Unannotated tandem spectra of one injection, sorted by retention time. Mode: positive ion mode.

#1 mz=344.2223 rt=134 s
strong (>30%): 327.1991
medium (5-30%): 328.2061 328.0643 327.2959 177.1119 177.0873 133.0867
weak (<5%): 326.0245 264.1432 190.0985 130.0835 113.0584

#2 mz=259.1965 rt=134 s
strong (>30%): 156.1374
medium (5-30%): 259.1948 241.1304 181.1255 158.1166 157.1401

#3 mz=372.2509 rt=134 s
strong (>30%): 327.2031
medium (5-30%): 357.2113 355.2221 355.1583 354.2061 336.2008 328.1913 327.2625 309.1510 300.2919 292.1729 245.1315 232.9886 183.1498 177.1158 163.0677 151.0933 116.0750
weak (<5%): 370.2054 329.2175 279.1389 189.0880

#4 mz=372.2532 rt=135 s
strong (>30%): 372.2546 327.2006
medium (5-30%): 357.2064 354.2126 329.2018 328.2073 327.2767 326.2197 239.1500 225.0868 223.0372 221.1396 216.0908 207.1283 204.1263 195.0556 178.1154 177.1174 159.0125 133.0866 103.0362
weak (<5%): 370.2685 355.2114 349.8635 228.1187 186.1074

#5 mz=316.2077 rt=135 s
strong (>30%): 316.2091
medium (5-30%): 299.1615 282.1763 265.1145 258.2460 212.1644 187.1088 149.0653 129.1069 128.1112 124.0726 123.1214 103.0428 86.0912

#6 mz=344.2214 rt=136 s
strong (>30%): 327.2010
medium (5-30%): 344.2256 328.2052 133.0855
weak (<5%): 177.1198 89.0623

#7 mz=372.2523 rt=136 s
strong (>30%): 327.1989
medium (5-30%): 370.2576 355.2225 355.1981 354.2069 331.9508 328.2056 325.1976 284.1779 283.1734 265.1710 228.1117 222.1427 221.1411 200.1794 133.0845 89.0581
weak (<5%): 183.1120 177.1035

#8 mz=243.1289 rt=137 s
strong (>30%): 197.1263 132.1008
medium (5-30%): 241.2139 197.1558 130.0700 129.0641

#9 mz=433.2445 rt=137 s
strong (>30%): 228.1225
medium (5-30%): 415.2166 368.1892 360.2152 310.2077 253.1822 230.1239 229.1217 109.0640
weak (<5%): 406.9278

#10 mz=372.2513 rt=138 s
strong (>30%): 327.2029
medium (5-30%): 370.3529 353.0617 329.2024 328.1288 269.0189 191.0902 177.1173 170.9568 89.0605

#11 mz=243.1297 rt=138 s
strong (>30%): 197.1281
medium (5-30%): 225.1232 198.1352 132.0987 127.0371 101.0612 86.1021

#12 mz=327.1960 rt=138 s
strong (>30%): 327.2007 283.1753 177.1110 133.0837
medium (5-30%): 291.1467 286.2738 229.1456 211.1008 207.1495 89.0608

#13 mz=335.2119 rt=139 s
strong (>30%): 205.1544 187.1431 75.0916
medium (5-30%): 318.2090 317.2046 206.1597 188.1284 170.1169
weak (<5%): 299.2051

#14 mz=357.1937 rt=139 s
strong (>30%): 357.1989
medium (5-30%): 341.1794 227.1370
weak (<5%): 340.2041 339.1905 323.1706 295.1885 295.1680 284.1254 283.1295 279.1647 263.1509 255.1299 254.1630 238.1248 227.1693 210.1598 176.0956 170.0781 131.0727 103.0399

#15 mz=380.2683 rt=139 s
strong (>30%): 335.2163 187.1434
medium (5-30%): 336.2228 336.1837 334.1099 317.2172 229.1512 206.1559 205.1521 189.1292 188.1284

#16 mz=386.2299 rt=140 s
strong (>30%): 370.2359 352.1138 350.2096 342.1978 341.1868 327.2156 262.1685 235.1394 220.9762 177.1161 115.0863
medium (5-30%): 295.1922

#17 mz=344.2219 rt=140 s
strong (>30%): 327.2010
medium (5-30%): 344.2256 328.2043 177.1134 133.0855

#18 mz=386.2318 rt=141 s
strong (>30%): 386.2369 342.1839 341.1758
medium (5-30%): 384.1152 383.2513 370.2185 368.2339 360.1876 351.2206 343.0540 306.1935 277.0299 269.1088 261.1314 253.0992 229.0831 226.0970 208.1305 187.1011 103.0778 101.9796
weak (<5%): 325.8952 103.0367

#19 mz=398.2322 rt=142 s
strong (>30%): 398.2345 382.2059 355.2197 354.2089 292.1621 264.1755 204.1350
medium (5-30%): 380.2236 380.0123 370.2448 364.1858 361.1828 357.0167 355.1626 354.3919 345.1663 340.0535 338.1003 337.2035 326.2111 317.1621 308.2074 307.6663 283.1792 221.1560 201.0999 200.1281

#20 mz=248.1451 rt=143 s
strong (>30%): 248.1490 188.1278
medium (5-30%): 206.1373 189.1315

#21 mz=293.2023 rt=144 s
strong (>30%): 248.1507 188.1266
medium (5-30%): 249.1509 189.1215
weak (<5%): 248.2283

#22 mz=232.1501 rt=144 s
strong (>30%): 188.1236 170.1145 102.1024

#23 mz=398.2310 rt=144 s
strong (>30%): 398.2339 248.1460
medium (5-30%): 381.2226 380.2222 371.2528 355.1988 355.0928 354.2210 340.6703 338.1753 337.1897 336.2043 329.1821 309.1526 308.2045 292.1666 266.0730 263.1478 249.1574 241.1067 228.1162 220.1392 204.1221 176.1291 160.0865 158.0799 145.0486 116.0727

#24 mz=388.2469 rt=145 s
strong (>30%): 371.2256
medium (5-30%): 372.2289 177.1102 133.0849 89.0595
weak (<5%): 327.1991

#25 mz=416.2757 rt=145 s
strong (>30%): 398.2398 372.2288 371.2255
medium (5-30%): 414.2694 400.1958 397.1489 381.2282 380.2357 380.1944 375.0442 373.2324 371.2943 370.0679 361.2018 343.0453 341.0857 285.0991 265.1529 248.1509 241.0004 221.1352 204.1165 171.1099 103.0388 89.0594
weak (<5%): 399.2418 352.2438 252.1032

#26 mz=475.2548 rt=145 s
strong (>30%): 270.1325
medium (5-30%): 271.1310 228.1213 188.1309

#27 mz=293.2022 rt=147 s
strong (>30%): 248.1470 188.1306
medium (5-30%): 291.1295 252.9816 249.1533 249.1173 189.1293 118.0864 107.0703
weak (<5%): 234.9996 230.1370

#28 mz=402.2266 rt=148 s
strong (>30%): 402.2305 385.2040
medium (5-30%): 400.1912 387.2046 386.2130 384.2028 371.2298 368.1915 367.1963 357.2087 337.8759 329.1855 323.1727 311.0999 283.1682 279.1457 247.9051 239.7944 236.9981 235.1203 188.1445 186.0728 185.1254 178.1141 177.1158 133.0872 131.0694 103.0387

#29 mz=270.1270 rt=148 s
strong (>30%): 270.1278
medium (5-30%): 253.1750 211.1077 210.1071 202.1066 196.0552 177.1625 161.0907 149.0552

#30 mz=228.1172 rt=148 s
strong (>30%): 228.1193
medium (5-30%): 210.1032 209.9818 186.9562 185.9993 181.1266 165.1393 163.9421

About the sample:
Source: Homo sapiens
Mass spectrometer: maXis
Preparation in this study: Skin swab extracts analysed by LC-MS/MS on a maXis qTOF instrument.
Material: skin swab extract
Study: skin swabs
Accession: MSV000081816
